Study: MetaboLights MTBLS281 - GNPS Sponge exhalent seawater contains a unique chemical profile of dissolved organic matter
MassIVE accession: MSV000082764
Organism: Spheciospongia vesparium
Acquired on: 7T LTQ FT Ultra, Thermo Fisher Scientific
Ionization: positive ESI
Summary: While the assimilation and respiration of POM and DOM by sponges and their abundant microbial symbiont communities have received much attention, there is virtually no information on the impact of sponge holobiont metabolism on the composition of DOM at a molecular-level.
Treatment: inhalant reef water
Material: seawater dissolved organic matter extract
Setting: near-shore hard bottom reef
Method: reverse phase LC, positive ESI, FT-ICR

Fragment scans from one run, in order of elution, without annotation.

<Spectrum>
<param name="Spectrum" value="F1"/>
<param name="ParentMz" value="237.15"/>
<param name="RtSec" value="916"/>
<mz>133.0676 147.0369 149.0842 153.0861 159.1013 162.9843 173.1555 174.9112 177.0243 178.0147 179.0986 181.0816 190.9974 193.0229 195.1846 200.9486 209.1804 217.1688 219.0818 219.9984 222.1128</mz>
<intensity>2 2 4 7 9 4 6 2 11 2 4 7 22 7 10 7 13 2 100 4 4</intensity>
</Spectrum>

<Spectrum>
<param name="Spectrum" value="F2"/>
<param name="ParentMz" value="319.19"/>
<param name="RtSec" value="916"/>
<mz>189.0603 212.9841 231.1369 241.1431 245.0919 255.2491 257.1381 259.1661 260.9906 273.1227 274.1738 275.2132 277.0995 283.1160 287.1924 291.1819 301.1296</mz>
<intensity>2 3 2 4 3 6 6 8 2 12 3 6 4 16 3 6 100</intensity>
</Spectrum>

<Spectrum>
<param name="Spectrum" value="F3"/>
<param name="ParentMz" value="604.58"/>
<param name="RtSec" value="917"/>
<mz>189.1138 315.2071 419.9417 459.0242 476.8258 483.2167 504.3344 505.1974 540.2836 543.2853 551.2687 559.2084 559.7413 560.2664 561.9042 568.1062 568.9982 576.2120 577.3272 586.0614 587.0815 588.1464</mz>
<intensity>4 4 7 4 5 4 4 4 4 3 7 6 3 3 4 13 32 4 6 100 61 5</intensity>
</Spectrum>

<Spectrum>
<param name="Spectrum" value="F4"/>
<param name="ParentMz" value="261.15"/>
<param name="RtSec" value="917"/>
<mz>120.9910 147.0513 159.0165 161.0524 173.0910 187.0522 196.9308 201.0914 203.0945 205.1084 215.1281 217.1052 218.2085 219.0425 225.1609 229.1002 233.1050 243.0506 244.1436</mz>
<intensity>3 5 3 7 4 7 6 21 5 8 19 5 2 16 5 3 10 100 4</intensity>
</Spectrum>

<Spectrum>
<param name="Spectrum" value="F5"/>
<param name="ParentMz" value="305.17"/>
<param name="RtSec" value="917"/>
<mz>199.2429 205.0797 207.1068 217.1351 227.2377 229.2043 231.1198 241.2222 243.2977 245.1919 247.0966 249.0528 259.1260 261.1713 263.1745 264.1831 269.1343 273.0926 277.1949 286.3212 287.0661 288.0224</mz>
<intensity>2 3 5 4 3 2 3 3 4 10 4 3 21 6 4 2 16 3 6 6 100 7</intensity>
</Spectrum>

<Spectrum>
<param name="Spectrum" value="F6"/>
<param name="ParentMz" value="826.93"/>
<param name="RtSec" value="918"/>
<mz>486.2250 500.4736 660.0676 666.3325 722.8661 729.2964 738.0527 744.3381 746.4880 764.1844 773.0299 780.2419 781.0636 781.9379 783.1324 786.4909 790.3073 791.3195 795.4628 808.3201 809.1811 817.5992</mz>
<intensity>5 10 10 6 5 6 8 5 5 12 11 5 5 17 23 18 7 25 5 100 30 5</intensity>
</Spectrum>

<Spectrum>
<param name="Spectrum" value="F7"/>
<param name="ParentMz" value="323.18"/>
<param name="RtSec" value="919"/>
<mz>219.1657 233.2316 235.2447 239.1393 240.9810 245.0647 249.2161 259.0700 261.1406 263.1228 269.1917 273.2774 277.0423 279.2917 280.8837 287.0412 291.1687 295.1649 305.0876 306.1218</mz>
<intensity>3 3 4 2 2 7 3 6 3 9 3 2 13 6 3 17 5 5 100 3</intensity>
</Spectrum>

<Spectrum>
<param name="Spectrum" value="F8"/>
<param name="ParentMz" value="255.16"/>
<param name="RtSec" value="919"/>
<mz>130.0621 155.1315 163.1384 169.0962 171.1125 173.1676 181.1665 191.1309 195.1913 196.1260 197.1084 199.0199 209.1080 211.1544 213.0382 219.1613 223.1662 227.2411 236.1417 237.0418 238.0822</mz>
<intensity>3 2 2 2 4 4 3 4 4 4 3 7 12 5 12 7 3 9 7 100 6</intensity>
</Spectrum>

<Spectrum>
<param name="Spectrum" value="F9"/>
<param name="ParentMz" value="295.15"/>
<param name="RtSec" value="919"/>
<mz>181.0455 209.1964 217.0523 219.1435 220.8461 231.2264 235.0517 236.1937 237.0125 239.1041 241.0374 245.2023 249.1361 250.1895 251.1671 253.2116 259.1725 262.8581 267.2676 276.1707 277.0609 278.1500</mz>
<intensity>3 3 3 6 4 6 11 3 4 4 5 4 15 5 5 9 19 9 9 5 100 4</intensity>
</Spectrum>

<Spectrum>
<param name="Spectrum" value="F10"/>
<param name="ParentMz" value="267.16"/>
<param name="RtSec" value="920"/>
<mz>124.0432 139.0107 155.0237 159.0322 179.1273 181.0943 189.0861 193.2070 202.9113 205.1792 207.0561 209.1335 221.0866 221.8614 223.1364 225.0707 231.0454 235.1618 239.0906 249.1050 250.1082 252.1064</mz>
<intensity>2 4 3 2 3 2 4 6 2 5 7 3 21 2 8 4 12 3 14 100 7 3</intensity>
</Spectrum>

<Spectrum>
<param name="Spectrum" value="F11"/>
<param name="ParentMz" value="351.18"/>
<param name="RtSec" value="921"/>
<mz>101.0838 205.8174 216.9976 221.1398 245.1194 250.9737 269.0358 287.0392 288.0183 289.1846 305.1407 306.1521 307.0712 315.1397 323.1534 332.1840 333.0404 334.1029</mz>
<intensity>2 3 3 3 2 2 2 8 2 2 17 6 9 15 6 7 100 9</intensity>
</Spectrum>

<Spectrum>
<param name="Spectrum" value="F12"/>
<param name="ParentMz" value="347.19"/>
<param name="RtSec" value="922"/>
<mz>187.0945 201.1819 220.0967 249.0952 259.1562 265.1132 273.1165 283.1123 285.1516 287.1393 293.2516 301.1267 302.1491 303.2126 305.1150 311.1339 312.1390 315.1234 319.1130 328.0418 329.1381 330.0388</mz>
<intensity>2 3 3 2 2 2 2 6 4 11 4 17 5 5 6 17 2 3 5 4 100 8</intensity>
</Spectrum>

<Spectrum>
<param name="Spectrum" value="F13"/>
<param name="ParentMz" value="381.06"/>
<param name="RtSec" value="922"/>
<mz>235.1044 235.8203 305.0606 317.1787 319.2621 321.1701 335.1045 336.1263 337.1481 344.2006 345.0717 352.8203 353.3490 362.2829 363.0443 364.0845</mz>
<intensity>5 2 2 6 3 4 17 3 3 2 13 3 3 12 100 3</intensity>
</Spectrum>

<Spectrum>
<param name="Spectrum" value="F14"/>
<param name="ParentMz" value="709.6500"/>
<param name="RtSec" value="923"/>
<mz>402.6879 447.4199 461.2841 516.2723 572.0291 593.4930 594.6223 604.1951 613.4670 624.2910 629.1266 647.3749 650.4297 666.1735 673.1066 674.0093 677.2495 678.1982 679.7574 691.1610 692.1795 694.8513</mz>
<intensity>5 5 5 5 6 7 5 5 5 6 8 6 4 10 26 6 4 4 5 100 31 7</intensity>
</Spectrum>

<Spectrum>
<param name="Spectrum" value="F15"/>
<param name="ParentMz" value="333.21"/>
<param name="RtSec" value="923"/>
<mz>203.0887 217.0553 241.1893 255.1487 259.2033 269.1790 271.1384 273.0673 275.0787 279.1069 287.1676 288.3397 289.2557 291.0924 297.2939 301.1177 305.2048 315.0507 315.8871</mz>
<intensity>3 3 5 6 4 9 4 5 3 4 16 4 6 5 14 3 4 100 7</intensity>
</Spectrum>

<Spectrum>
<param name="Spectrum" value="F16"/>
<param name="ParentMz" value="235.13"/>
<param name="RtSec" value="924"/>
<mz>110.9595 133.0518 158.9223 170.9180 175.0826 177.1345 179.0567 189.0867 190.0458 191.0260 193.0828 199.0260 207.0226 217.0651 218.0555 220.0694</mz>
<intensity>2 4 2 8 13 2 16 20 3 4 10 7 7 100 3 3</intensity>
</Spectrum>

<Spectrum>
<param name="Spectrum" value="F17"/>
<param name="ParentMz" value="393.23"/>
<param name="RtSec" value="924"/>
<mz>209.2262 247.2547 265.1264 285.1507 287.1487 295.2952 303.0862 321.0889 329.0558 333.0168 334.9845 337.2212 339.1256 347.1306 348.0208 349.2267 357.1318 357.9618 361.1966 365.0455 375.0940 376.1176</mz>
<intensity>3 3 3 4 6 3 3 5 6 7 5 3 6 21 11 7 22 3 3 5 100 10</intensity>
</Spectrum>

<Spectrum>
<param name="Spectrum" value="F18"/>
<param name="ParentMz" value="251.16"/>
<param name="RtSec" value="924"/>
<mz>151.0478 158.9995 163.1440 173.1656 175.1910 177.0654 180.9506 187.2012 191.0632 193.1454 194.9299 197.2025 204.9898 206.2568 207.0246 209.0081 215.2053 219.0287 223.0474 229.7888 233.0307 233.9307</mz>
<intensity>3 2 2 7 3 7 4 5 10 3 5 2 19 2 4 8 20 3 8 3 100 4</intensity>
</Spectrum>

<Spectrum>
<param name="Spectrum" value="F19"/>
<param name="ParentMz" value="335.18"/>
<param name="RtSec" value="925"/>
<mz>135.0078 157.0462 171.0564 197.0636 211.1308 213.2129 225.2140 235.1465 239.2183 243.2097 253.0961 257.2144 263.2191 271.1772 273.2001 275.1040 281.1592 289.0888 291.2242 299.1438 317.1281 318.0983</mz>
<intensity>5 4 3 3 3 3 4 3 6 4 4 4 7 9 7 8 28 14 3 36 100 4</intensity>
</Spectrum>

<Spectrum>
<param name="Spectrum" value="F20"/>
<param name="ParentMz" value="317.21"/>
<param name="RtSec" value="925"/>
<mz>204.9933 217.1692 239.2299 243.2462 253.1852 255.2617 257.1319 261.1331 271.1965 272.0760 273.2028 275.1219 281.1358 289.2159 299.1494</mz>
<intensity>3 4 3 6 5 2 5 3 12 2 13 5 16 15 100</intensity>
</Spectrum>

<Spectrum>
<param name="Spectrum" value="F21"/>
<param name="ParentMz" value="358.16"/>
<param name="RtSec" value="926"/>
<mz>200.8996 216.9964 267.1850 284.2290 294.1786 295.1240 297.2069 298.2442 311.1316 312.0723 313.0776 314.1473 316.0960 321.2600 322.1279 323.0459 326.1612 329.7076 339.1768 340.1126 341.0827</mz>
<intensity>2 3 2 3 2 3 2 9 4 6 7 5 2 3 3 100 2 2 20 39 7</intensity>
</Spectrum>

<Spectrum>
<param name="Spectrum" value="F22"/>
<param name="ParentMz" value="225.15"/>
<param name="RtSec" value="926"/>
<mz>109.0554 135.8492 147.1821 149.0202 151.0263 153.1344 155.0637 161.0395 165.1169 166.9706 169.0308 179.0822 180.0774 180.9596 183.0532 183.9353 189.0321 193.0073 197.0080 206.1410 206.9848 207.8392</mz>
<intensity>3 2 5 4 4 2 2 5 11 6 6 13 3 12 5 4 13 4 10 3 100 4</intensity>
</Spectrum>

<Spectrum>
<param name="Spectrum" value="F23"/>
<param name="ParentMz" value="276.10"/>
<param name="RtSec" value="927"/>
<mz>135.9617 138.0723 177.0242 192.1536 196.1886 214.1749 215.2180 216.0997 217.1410 218.0048 219.9389 229.2709 230.0592 231.2724 232.0815 233.0139 234.0908 240.2313 248.1710 257.0853 258.0713 259.1296</mz>
<intensity>4 4 3 3 4 4 3 7 4 5 3 3 22 6 13 6 7 9 28 7 100 36</intensity>
</Spectrum>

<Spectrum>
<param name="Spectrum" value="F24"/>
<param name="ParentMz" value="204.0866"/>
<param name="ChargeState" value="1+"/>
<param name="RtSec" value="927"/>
<mz>125.9512 138.0510 144.0327 162.1403 167.9630 176.1602 186.0044</mz>
<intensity>51 12 4 4 32 3 100</intensity>
</Spectrum>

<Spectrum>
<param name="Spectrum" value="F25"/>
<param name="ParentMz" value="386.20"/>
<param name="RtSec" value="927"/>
<mz>322.1725 323.1161 339.6917 340.3712 341.2971 342.0898 350.2603 351.2069 358.2928 368.1170 369.0045</mz>
<intensity>3 100 4 2 3 12 4 2 2 29 5</intensity>
</Spectrum>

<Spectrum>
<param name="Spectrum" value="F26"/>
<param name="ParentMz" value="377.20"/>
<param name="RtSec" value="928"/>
<mz>219.0159 221.0719 249.0876 287.0184 299.2899 313.0031 315.0974 317.2137 323.1156 331.1463 332.1104 333.1976 340.1785 341.1300 342.1645 345.2034 349.0881 358.2092 359.1269 360.1112</mz>
<intensity>2 2 3 2 3 7 4 7 4 16 9 4 2 15 5 2 2 11 100 8</intensity>
</Spectrum>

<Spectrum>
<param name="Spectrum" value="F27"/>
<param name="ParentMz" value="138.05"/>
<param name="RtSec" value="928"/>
<mz>93.9825 94.9519 95.9340 96.9660 108.0089 108.9527 109.9184 111.0993 120.0144 122.8685</mz>
<intensity>5 2 100 29 6 2 26 10 26 3</intensity>
</Spectrum>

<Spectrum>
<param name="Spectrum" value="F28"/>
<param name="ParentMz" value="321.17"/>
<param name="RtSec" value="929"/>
<mz>183.2069 223.1393 229.1298 233.2027 243.2479 247.1554 249.2652 257.1018 259.1994 261.2098 263.1952 264.9291 275.1614 276.0650 277.0674 279.0769 285.1401 288.7882 289.3082 293.1259 303.2117 304.1686</mz>
<intensity>2 2 3 3 3 6 3 9 5 8 3 4 19 5 5 7 20 3 4 5 100 3</intensity>
</Spectrum>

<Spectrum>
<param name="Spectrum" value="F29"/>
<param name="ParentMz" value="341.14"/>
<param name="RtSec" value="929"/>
<mz>239.1497 281.1180 283.1730 291.0193 295.1097 296.1095 297.0780 305.0742 309.0714 313.1859 323.0404 324.0341</mz>
<intensity>3 10 3 3 11 3 3 7 3 11 100 5</intensity>
</Spectrum>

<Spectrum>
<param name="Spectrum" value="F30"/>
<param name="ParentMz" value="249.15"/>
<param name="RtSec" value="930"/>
<mz>139.0806 161.0399 173.0931 175.0974 184.9969 186.9871 189.0100 191.1937 192.9398 203.0481 204.1456 205.0145 207.0208 213.1448 221.1838 230.9993 231.9777</mz>
<intensity>4 2 2 7 5 3 10 3 5 21 2 3 6 7 6 100 4</intensity>
</Spectrum>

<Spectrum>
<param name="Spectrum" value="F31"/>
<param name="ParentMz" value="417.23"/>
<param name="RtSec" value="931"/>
<mz>252.8154 289.1769 301.1092 315.1201 335.1368 337.1241 345.2303 352.9347 355.1281 357.2033 358.0861 363.1801 371.1634 372.2271 373.0103 375.9205 381.1200 385.1475 389.0943 398.3189 399.1045 399.9369</mz>
<intensity>3 4 3 4 3 4 3 7 3 13 3 4 16 3 11 5 20 3 6 3 100 13</intensity>
</Spectrum>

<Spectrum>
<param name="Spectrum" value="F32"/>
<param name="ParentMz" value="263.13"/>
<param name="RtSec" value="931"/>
<mz>125.1076 151.0017 161.2019 173.0807 179.0214 188.9793 191.0128 199.1780 201.0796 203.1910 207.1851 217.1100 219.1513 221.2538 227.0575 231.1877 235.1850 244.2870 245.1451 245.9643 247.1147 248.0695</mz>
<intensity>2 2 4 4 3 5 3 7 3 13 8 28 7 11 9 4 12 7 100 4 2 3</intensity>
</Spectrum>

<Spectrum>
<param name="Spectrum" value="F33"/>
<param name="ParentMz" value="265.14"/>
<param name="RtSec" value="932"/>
<mz>159.0919 165.1822 173.1349 177.1568 181.1924 182.1486 187.1542 191.0739 201.1307 205.0757 207.2318 208.8915 216.9898 219.0481 221.0516 223.1143 229.2388 232.9828 235.0433 237.0675 247.0068 248.1431</mz>
<intensity>3 3 2 3 3 2 3 4 7 12 4 4 3 26 8 8 5 3 4 12 100 2</intensity>
</Spectrum>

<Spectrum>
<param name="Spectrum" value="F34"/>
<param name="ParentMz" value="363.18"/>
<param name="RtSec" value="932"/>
<mz>255.1959 289.1523 299.1191 301.1050 303.0453 317.0461 317.9847 319.0442 327.1815 344.0881 345.0950 346.0005</mz>
<intensity>2 3 5 4 4 14 2 3 13 10 100 5</intensity>
</Spectrum>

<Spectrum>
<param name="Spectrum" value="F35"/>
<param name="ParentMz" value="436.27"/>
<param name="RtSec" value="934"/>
<mz>174.0206 273.1874 329.0339 345.1214 347.1541 362.9677 372.1547 373.1483 390.1259 391.0880 392.2110 400.3008 401.1600 408.2202 418.0970 419.0800</mz>
<intensity>3 7 3 6 100 6 2 8 4 16 2 4 4 2 23 16</intensity>
</Spectrum>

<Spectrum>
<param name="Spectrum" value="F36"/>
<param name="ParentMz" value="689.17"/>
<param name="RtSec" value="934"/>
<mz>229.7642 268.0859 407.4638 413.2856 474.1646 525.2980 561.0200 609.2849 617.7823 627.3448 643.2108 645.4664 649.2632 652.4836 653.2496 656.5613 658.1724 662.2395 670.2624 671.1650 672.1146 680.5598</mz>
<intensity>5 6 5 4 6 5 4 12 5 14 14 4 9 7 18 4 5 4 59 100 7 5</intensity>
</Spectrum>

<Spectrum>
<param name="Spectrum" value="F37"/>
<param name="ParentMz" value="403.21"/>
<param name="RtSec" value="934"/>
<mz>311.1447 321.3185 323.0557 339.2886 341.1452 343.0363 349.2102 356.3249 357.2431 358.1539 359.2690 361.2300 367.1216 374.9476 384.3054 385.0775 386.3155</mz>
<intensity>3 2 2 3 4 4 5 3 19 4 8 2 16 3 3 100 3</intensity>
</Spectrum>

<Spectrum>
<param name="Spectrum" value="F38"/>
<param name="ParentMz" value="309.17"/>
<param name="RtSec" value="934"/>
<mz>219.0313 221.2200 235.2044 237.0208 245.0748 247.2735 248.9348 251.0598 255.2138 263.0396 264.0878 265.0721 267.2477 273.1364 276.9730 278.7741 281.1119 290.1255 291.0092 291.9423 309.1681</mz>
<intensity>3 3 4 2 5 3 6 4 4 16 4 7 2 13 3 2 9 6 100 5 3</intensity>
</Spectrum>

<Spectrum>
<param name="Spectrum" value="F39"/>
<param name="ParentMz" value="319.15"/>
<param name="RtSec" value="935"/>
<mz>174.9972 191.1929 203.0093 217.0776 227.1613 229.1618 241.2862 243.2620 245.1340 255.2088 257.0918 259.0360 261.1662 265.2067 273.0906 275.1871 277.1801 283.0926 287.0636 291.1432 301.1214 302.0653</mz>
<intensity>2 3 3 2 3 4 3 2 4 9 5 9 4 3 18 5 5 22 3 7 100 2</intensity>
</Spectrum>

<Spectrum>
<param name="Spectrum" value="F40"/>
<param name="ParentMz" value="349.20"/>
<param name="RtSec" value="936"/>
<mz>219.0365 221.1109 222.2098 225.0236 257.1553 261.0826 271.2478 275.1257 285.1726 287.1629 289.1158 291.1665 295.2197 303.0964 304.2759 305.1110 307.2451 313.1152 319.1482 321.3895 331.1201 332.0208</mz>
<intensity>4 3 2 3 4 2 3 4 6 4 11 3 4 22 7 3 3 20 2 2 100 9</intensity>
</Spectrum>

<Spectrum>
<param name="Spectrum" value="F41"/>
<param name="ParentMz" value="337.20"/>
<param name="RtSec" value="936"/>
<mz>151.0358 189.0804 191.1997 207.1501 217.0660 223.0529 235.1048 249.2542 259.1312 273.1514 277.0587 287.2610 289.1142 291.0922 292.2064 293.1954 301.0916 305.0881 309.2582 319.0917 320.0811 327.8947</mz>
<intensity>5 4 3 6 3 3 29 4 4 5 9 3 6 12 4 4 21 6 6 100 10 3</intensity>
</Spectrum>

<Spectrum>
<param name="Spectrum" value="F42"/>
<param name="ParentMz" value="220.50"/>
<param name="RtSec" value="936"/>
<mz>157.9318 159.1621 159.9846 161.0224 163.0820 164.1030 164.9212 173.9711 175.1356 176.0766 176.9381 177.9996 179.0838 189.0081 191.0592 192.0701 193.0668 198.8349 202.0822 202.9887 204.1011 206.0163</mz>
<intensity>4 5 8 7 4 6 4 9 7 10 16 15 21 8 5 22 12 5 95 100 10 10</intensity>
</Spectrum>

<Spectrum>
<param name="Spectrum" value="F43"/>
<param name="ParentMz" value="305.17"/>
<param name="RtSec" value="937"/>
<mz>188.9967 207.1275 213.1030 216.9800 219.0484 227.0868 229.0821 231.1864 233.2315 241.1020 243.0678 245.1201 247.0867 259.1522 260.1928 261.0464 262.9662 269.1088 277.1083 286.1109 287.1010 288.0603</mz>
<intensity>4 3 3 3 3 2 3 4 2 4 3 11 6 19 4 7 2 15 5 2 100 4</intensity>
</Spectrum>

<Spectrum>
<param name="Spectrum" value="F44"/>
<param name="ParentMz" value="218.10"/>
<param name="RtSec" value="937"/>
<mz>125.9217 134.9807 138.0546 140.0749 156.0727 158.0200 158.8987 162.1357 167.8689 172.0709 174.0282 175.0250 175.9926 176.9019 182.0273 186.0047 190.1444 191.2047 200.1194 201.0366 202.9164 218.0987</mz>
<intensity>53 6 19 7 11 7 8 11 95 11 11 11 35 23 7 74 40 7 100 21 12 89</intensity>
</Spectrum>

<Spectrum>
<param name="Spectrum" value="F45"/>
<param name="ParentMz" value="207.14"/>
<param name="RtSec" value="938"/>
<mz>108.9991 119.0608 123.1052 133.0130 134.9406 136.8985 145.1029 147.0407 149.0219 150.9558 161.0443 165.0678 166.0163 171.1984 179.0097 188.9969 189.9729</mz>
<intensity>8 4 9 4 2 7 5 20 6 11 13 21 6 5 23 100 6</intensity>
</Spectrum>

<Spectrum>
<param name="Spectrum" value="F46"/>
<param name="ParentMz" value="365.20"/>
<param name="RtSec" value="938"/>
<mz>219.2041 283.1470 286.7748 287.2996 293.0851 301.1604 303.0994 305.3045 307.1281 311.2848 319.1273 320.1805 323.1603 329.1328 337.1504 346.1345 347.0809 348.0959</mz>
<intensity>2 3 3 3 3 5 2 5 3 3 13 5 3 15 6 4 100 11</intensity>
</Spectrum>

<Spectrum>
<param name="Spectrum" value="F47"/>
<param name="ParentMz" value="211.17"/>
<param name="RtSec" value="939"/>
<mz>108.8537 120.9683 125.0511 132.9749 147.0102 149.1721 150.9701 153.0469 155.0306 165.0473 167.0786 169.0197 175.0775 179.0321 183.0050 192.9618 194.1536 196.2423</mz>
<intensity>2 4 4 2 2 3 13 3 6 7 5 19 13 3 11 100 4 4</intensity>
</Spectrum>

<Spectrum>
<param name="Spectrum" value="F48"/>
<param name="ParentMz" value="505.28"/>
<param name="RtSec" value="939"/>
<mz>261.0740 302.0714 379.1717 389.3752 426.9294 429.2274 430.9698 433.1016 440.9098 441.4290 441.9460 442.8846 445.1353 451.1683 459.1676 460.1874 462.1487 469.0993 470.3028 473.3140 487.1705 488.0793</mz>
<intensity>3 3 4 3 3 3 3 4 3 3 3 2 4 3 8 6 3 28 3 3 100 12</intensity>
</Spectrum>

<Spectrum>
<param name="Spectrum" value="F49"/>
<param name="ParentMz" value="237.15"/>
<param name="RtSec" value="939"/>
<mz>145.0589 151.1126 153.0007 159.1429 161.1515 163.0841 173.1048 175.1485 177.0968 178.0104 179.1105 183.0259 191.0269 192.0557 193.0863 194.1209 195.0728 200.9737 209.1593 219.0826 219.9882</mz>
<intensity>2 2 3 6 3 4 8 8 14 4 6 3 40 3 5 2 15 8 9 100 3</intensity>
</Spectrum>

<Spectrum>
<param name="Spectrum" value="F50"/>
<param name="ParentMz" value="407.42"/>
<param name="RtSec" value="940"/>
<mz>279.1114 303.2240 311.1450 325.2589 329.0150 333.1704 343.3296 344.2395 346.9811 349.3173 353.2972 361.1030 362.1856 363.2417 364.2730 371.1384 372.1365 375.0577 379.2030 389.1005 389.9351</mz>
<intensity>4 2 2 4 4 3 3 4 3 3 2 13 5 3 4 21 3 5 4 100 23</intensity>
</Spectrum>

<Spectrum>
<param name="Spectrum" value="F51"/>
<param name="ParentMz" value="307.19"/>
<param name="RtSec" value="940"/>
<mz>179.0754 219.0897 221.0465 229.0243 233.1932 237.0615 243.0625 247.1141 251.0572 253.0232 260.1676 261.1172 262.0896 263.1119 264.0188 265.0757 271.1689 275.1439 279.1521 287.9138 289.0074 290.1640</mz>
<intensity>3 2 2 4 6 3 5 7 7 3 3 17 3 2 2 4 15 4 7 3 100 7</intensity>
</Spectrum>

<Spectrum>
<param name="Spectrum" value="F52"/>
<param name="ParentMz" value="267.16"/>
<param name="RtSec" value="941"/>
<mz>133.1481 151.0961 161.1969 167.0927 179.1352 193.2448 195.2119 203.1704 205.0803 207.1249 208.0683 211.1370 221.0614 222.1755 223.1522 225.0023 231.1037 235.1277 239.0470 249.0410 250.1622 252.0030</mz>
<intensity>3 4 3 4 3 2 7 3 3 9 3 6 17 3 3 9 15 6 7 100 6 3</intensity>
</Spectrum>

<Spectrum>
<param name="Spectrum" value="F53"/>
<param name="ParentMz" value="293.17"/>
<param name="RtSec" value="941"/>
<mz>151.1240 177.0786 187.1516 207.0336 215.1143 219.0982 220.1200 225.0542 229.0986 231.1488 233.1214 237.0973 239.1591 247.1284 248.9720 251.0291 257.0383 261.0085 265.0262 274.1764 275.0730 276.0542</mz>
<intensity>3 3 3 3 4 22 11 6 3 4 6 5 2 19 3 5 17 3 18 4 100 3</intensity>
</Spectrum>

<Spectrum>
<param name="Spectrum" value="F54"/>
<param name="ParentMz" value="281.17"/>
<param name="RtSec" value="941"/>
<mz>175.0082 180.9890 201.0742 203.1477 207.0269 208.9942 217.1281 219.1189 221.0066 223.0976 231.0083 235.1188 236.0383 237.1578 237.9393 239.1510 245.0221 249.0964 253.1624 262.1236 263.0684 264.2151</mz>
<intensity>3 2 2 5 5 3 4 2 8 4 4 19 5 5 3 5 14 4 9 3 100 5</intensity>
</Spectrum>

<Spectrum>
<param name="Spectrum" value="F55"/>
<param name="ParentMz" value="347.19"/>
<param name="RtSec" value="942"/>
<mz>209.0314 241.2034 255.2431 257.2007 259.1437 273.2601 283.1679 285.0891 287.1371 293.1703 297.0981 301.0721 302.1028 303.1884 305.2052 311.1591 315.2755 318.9265 328.1923 329.0969 330.0258</mz>
<intensity>2 2 2 3 4 3 7 2 8 3 3 17 3 6 3 17 8 7 2 100 5</intensity>
</Spectrum>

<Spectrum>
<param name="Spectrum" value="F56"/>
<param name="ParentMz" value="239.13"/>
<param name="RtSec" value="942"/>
<mz>132.9449 135.0972 138.9637 151.0431 161.0216 163.0500 177.1408 178.1552 179.0359 179.8925 193.0719 195.1225 197.1437 203.1569 206.9958 209.1935 211.1229 220.9901 223.1021</mz>
<intensity>3 3 2 5 4 22 4 3 100 4 16 6 18 6 6 2 10 84 2</intensity>
</Spectrum>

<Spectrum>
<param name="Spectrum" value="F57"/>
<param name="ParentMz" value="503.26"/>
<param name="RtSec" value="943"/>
<mz>221.1163 315.3643 374.8828 375.4242 379.1836 421.1367 423.0802 431.1428 439.1361 439.7224 440.2687 443.2214 449.1388 457.1392 458.0726 459.1094 467.1453 471.2029 475.2119 484.1779 485.1181 485.8084</mz>
<intensity>2 3 5 4 2 2 3 2 11 2 3 2 5 16 5 12 21 3 7 4 100 9</intensity>
</Spectrum>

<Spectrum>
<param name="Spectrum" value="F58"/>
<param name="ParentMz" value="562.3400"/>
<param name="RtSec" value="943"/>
<mz>416.2711 418.1036 435.0262 446.2319 472.3504 481.4459 491.2922 498.1026 498.8269 499.4061 500.1663 508.3820 516.2871 517.0311 517.6196 519.1605 526.2010 526.9113 543.1726 544.2205 545.1619 553.2020</mz>
<intensity>3 3 3 3 2 2 3 4 7 5 3 19 3 10 3 6 52 6 5 100 29 6</intensity>
</Spectrum>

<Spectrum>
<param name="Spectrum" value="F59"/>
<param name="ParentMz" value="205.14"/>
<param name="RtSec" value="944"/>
<mz>86.9049 125.9592 127.1004 133.1006 145.1340 149.0369 159.0567 161.0302 162.1415 163.0377 169.0761 177.0587 187.0576 188.0365</mz>
<intensity>100 6 15 3 8 13 12 8 2 19 10 28 73 6</intensity>
</Spectrum>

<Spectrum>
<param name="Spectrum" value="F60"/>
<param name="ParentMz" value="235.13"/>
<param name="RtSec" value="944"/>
<mz>133.1085 135.0397 137.0688 147.1141 149.0166 150.9746 159.1046 160.9581 171.0732 173.1186 175.0325 177.0049 179.0613 187.0130 189.0611 191.0421 193.0978 199.0794 203.1792 207.1006 217.1115 218.0411</mz>
<intensity>7 3 4 18 5 26 5 9 5 8 38 36 38 3 30 7 28 10 4 14 100 4</intensity>
</Spectrum>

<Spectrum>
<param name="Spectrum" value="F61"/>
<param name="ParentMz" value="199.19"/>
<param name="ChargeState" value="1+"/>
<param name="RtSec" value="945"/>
<mz>82.0444 83.0792 83.9892 94.0480 96.1171 96.9044 101.1104 111.0703 114.0198 121.0416 124.9582 139.0685 140.0642 152.9987 156.0399 157.0080 157.9908 163.1711 167.0764 170.9890 180.9400 184.1263</mz>
<intensity>6 4 6 6 3 7 4 9 5 5 5 9 6 14 4 15 11 5 5 19 100 6</intensity>
</Spectrum>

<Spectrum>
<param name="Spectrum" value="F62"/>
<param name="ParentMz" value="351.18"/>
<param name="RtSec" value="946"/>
<mz>205.2364 223.0180 271.0779 273.0535 287.1376 289.3428 291.1744 293.1578 297.2329 305.1622 306.0061 307.1755 309.1610 314.3743 315.1533 318.9992 323.2321 332.1651 333.0451 334.0806</mz>
<intensity>5 2 36 4 5 3 5 2 3 21 6 3 3 2 16 4 4 13 100 6</intensity>
</Spectrum>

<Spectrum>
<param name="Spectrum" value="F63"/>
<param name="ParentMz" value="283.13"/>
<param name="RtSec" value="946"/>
<mz>183.0080 223.0285 227.0645 237.0860 239.1454 241.1525 247.1111 251.0025 255.1204 265.1091</mz>
<intensity>3 10 2 26 3 3 7 2 68 100</intensity>
</Spectrum>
